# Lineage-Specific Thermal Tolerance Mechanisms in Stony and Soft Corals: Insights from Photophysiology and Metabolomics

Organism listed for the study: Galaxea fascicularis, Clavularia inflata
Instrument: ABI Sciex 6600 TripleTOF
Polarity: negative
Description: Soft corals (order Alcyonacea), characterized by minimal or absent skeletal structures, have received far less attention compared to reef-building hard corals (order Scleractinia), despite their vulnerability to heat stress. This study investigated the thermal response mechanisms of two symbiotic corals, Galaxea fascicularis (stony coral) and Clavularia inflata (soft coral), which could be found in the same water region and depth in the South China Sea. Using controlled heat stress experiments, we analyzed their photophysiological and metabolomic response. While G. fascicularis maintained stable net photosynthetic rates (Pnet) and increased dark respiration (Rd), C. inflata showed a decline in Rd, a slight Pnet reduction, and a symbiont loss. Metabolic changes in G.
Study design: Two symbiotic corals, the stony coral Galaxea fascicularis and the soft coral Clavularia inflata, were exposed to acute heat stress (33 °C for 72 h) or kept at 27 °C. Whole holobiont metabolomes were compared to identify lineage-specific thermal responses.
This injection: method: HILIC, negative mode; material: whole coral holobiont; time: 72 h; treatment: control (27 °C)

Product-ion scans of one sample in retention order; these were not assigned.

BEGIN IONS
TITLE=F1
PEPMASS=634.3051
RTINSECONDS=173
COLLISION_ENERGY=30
283.2431 5
327.2310 41
329.2383 3
501.2803 7
546.3394 100
548.3442 9
598.3246 3
END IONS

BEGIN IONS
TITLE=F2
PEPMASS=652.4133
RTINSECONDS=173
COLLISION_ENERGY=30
128.8924 90
215.1303 100
328.2294 41
546.3309 40
602.2441 28
634.4389 29
END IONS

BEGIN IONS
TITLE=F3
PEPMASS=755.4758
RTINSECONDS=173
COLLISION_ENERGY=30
199.9611 8
614.4258 7
614.4532 100
717.4343 70
719.4343 43
719.4681 27
END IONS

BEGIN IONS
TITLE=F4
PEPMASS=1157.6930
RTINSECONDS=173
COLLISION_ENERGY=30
546.3137 4
546.3376 37
596.3289 100
596.3587 6
596.3799 3
1107.7032 5
1157.6775 47
END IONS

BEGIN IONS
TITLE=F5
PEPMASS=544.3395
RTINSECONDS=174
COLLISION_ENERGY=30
492.3415 57
494.3549 100
END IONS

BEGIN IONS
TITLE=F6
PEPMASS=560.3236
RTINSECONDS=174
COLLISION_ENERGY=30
197.9566 4
199.9504 9
224.0722 3
283.2568 26
283.2717 13
285.2651 5
508.3065 4
508.3445 83
510.3446 20
520.5969 5
522.2591 84
522.2894 6
522.3242 5
524.2562 100
END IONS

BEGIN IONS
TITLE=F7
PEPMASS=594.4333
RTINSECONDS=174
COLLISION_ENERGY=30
301.2198 100
328.4815 26
524.2341 33
END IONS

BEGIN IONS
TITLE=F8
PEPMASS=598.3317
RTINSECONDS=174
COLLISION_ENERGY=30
218.1036 14
236.1104 4
283.2424 25
327.2324 100
328.2335 7
329.2409 15
501.2830 4
546.3430 81
548.3504 21
END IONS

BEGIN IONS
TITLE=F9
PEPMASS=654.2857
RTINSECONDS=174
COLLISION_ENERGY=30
92.9273 100
130.8909 11
327.2326 29
438.2959 8
546.3232 6
546.3508 12
559.2266 6
568.2894 6
604.2823 30
604.3285 10
618.1746 10
END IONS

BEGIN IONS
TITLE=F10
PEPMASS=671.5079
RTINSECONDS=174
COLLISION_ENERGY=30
621.3834 1
671.5109 100
END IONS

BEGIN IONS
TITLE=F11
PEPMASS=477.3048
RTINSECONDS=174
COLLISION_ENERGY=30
78.9611 2
125.0241 2
152.9927 10
237.0673 13
375.2333 12
441.3071 21
477.3117 100
END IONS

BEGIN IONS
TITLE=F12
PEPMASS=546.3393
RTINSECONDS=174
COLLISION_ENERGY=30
73.0287 3
218.1016 32
229.1933 5
236.1124 10
282.3520 3
283.2416 48
327.2307 100
494.3535 23
496.3519 7
510.1910 5
546.3415 15
END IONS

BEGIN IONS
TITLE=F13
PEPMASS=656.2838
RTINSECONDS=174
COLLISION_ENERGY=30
92.9265 6
94.9259 22
218.1035 4
283.2426 18
292.0216 5
327.2319 100
501.2716 4
546.3395 71
604.3047 19
606.2980 10
620.1853 6
654.3753 7
END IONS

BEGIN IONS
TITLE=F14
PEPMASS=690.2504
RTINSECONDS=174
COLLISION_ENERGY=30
128.8913 23
595.2023 3
604.2867 100
640.3112 6
END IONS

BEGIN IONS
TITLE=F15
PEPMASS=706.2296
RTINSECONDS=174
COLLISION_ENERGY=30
144.8690 100
300.9551 6
310.0372 21
437.1288 3
604.2852 4
620.2550 60
620.3030 4
647.1566 8
656.2048 11
656.2369 35
656.2578 22
656.2972 6
END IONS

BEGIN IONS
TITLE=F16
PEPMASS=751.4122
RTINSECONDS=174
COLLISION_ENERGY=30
692.4690 7
715.4399 100
751.4167 35
END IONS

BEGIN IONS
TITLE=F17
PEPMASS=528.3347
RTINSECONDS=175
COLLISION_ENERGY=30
196.0372 14
331.2627 100
349.2765 23
478.3328 13
END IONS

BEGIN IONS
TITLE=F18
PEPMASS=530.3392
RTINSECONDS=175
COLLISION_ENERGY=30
224.0688 4
255.2299 62
305.2517 5
480.3023 100
480.3459 6
494.2217 19
494.2581 6
END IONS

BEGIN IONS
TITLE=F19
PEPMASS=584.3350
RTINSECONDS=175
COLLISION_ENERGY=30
309.2624 3
315.2336 49
327.2338 14
534.3323 23
548.2700 100
END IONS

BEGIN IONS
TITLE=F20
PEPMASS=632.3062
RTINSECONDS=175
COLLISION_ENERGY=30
283.2384 7
327.2326 46
501.2832 5
546.3425 100
END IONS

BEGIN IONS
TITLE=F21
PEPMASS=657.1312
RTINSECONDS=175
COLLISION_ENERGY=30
140.0103 17
546.1547 24
547.1578 36
577.1629 27
621.1620 34
655.4088 15
657.1318 100
END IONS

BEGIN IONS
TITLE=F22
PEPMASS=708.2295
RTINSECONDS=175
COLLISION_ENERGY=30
144.8676 9
146.8647 100
310.0404 8
312.0375 10
620.2595 20
620.2740 5
622.2447 7
622.2698 22
656.2454 36
658.2297 56
658.2592 23
671.5026 46
END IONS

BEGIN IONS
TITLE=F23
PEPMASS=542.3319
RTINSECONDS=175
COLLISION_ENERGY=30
492.3430 100
END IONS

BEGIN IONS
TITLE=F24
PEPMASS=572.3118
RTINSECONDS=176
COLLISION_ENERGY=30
218.1035 11
236.1092 4
257.2246 5
259.2445 4
301.2168 100
302.2133 8
302.2261 3
303.2284 13
475.2674 9
477.2678 3
520.3156 28
520.3527 5
522.3268 6
522.3922 4
536.2814 14
END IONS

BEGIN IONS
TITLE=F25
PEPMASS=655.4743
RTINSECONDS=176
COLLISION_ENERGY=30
92.9277 4
140.0091 1
283.2316 1
327.2294 1
546.3301 1
546.3470 3
605.3114 3
619.1680 2
655.4803 100
END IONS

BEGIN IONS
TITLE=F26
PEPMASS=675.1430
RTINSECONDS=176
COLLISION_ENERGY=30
311.0034 2
518.1616 37
519.1556 11
519.1741 19
535.1842 5
551.1948 3
563.1577 14
563.1824 5
577.1769 10
577.2022 3
580.1509 12
593.2160 19
595.1730 24
616.1228 13
639.1500 16
639.1769 24
655.4794 27
675.1469 100
END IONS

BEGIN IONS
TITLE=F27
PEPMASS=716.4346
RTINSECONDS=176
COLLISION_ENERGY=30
439.3412 7
441.3844 5
606.2874 5
658.5026 19
664.4305 54
666.4514 100
716.4396 11
END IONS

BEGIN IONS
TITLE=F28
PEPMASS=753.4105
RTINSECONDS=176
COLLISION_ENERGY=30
715.4392 41
717.4423 100
753.4166 49
END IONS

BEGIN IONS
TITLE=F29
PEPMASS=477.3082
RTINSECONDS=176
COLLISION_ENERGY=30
78.9573 1
152.9959 5
153.0042 1
181.0472 2
237.0664 4
239.2401 4
281.2419 1
375.2245 7
375.2446 1
393.2375 5
477.3094 100
END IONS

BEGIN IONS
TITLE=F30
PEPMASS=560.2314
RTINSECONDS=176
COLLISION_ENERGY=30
283.2600 11
508.3351 10
510.3412 5
522.2559 59
524.2548 100
END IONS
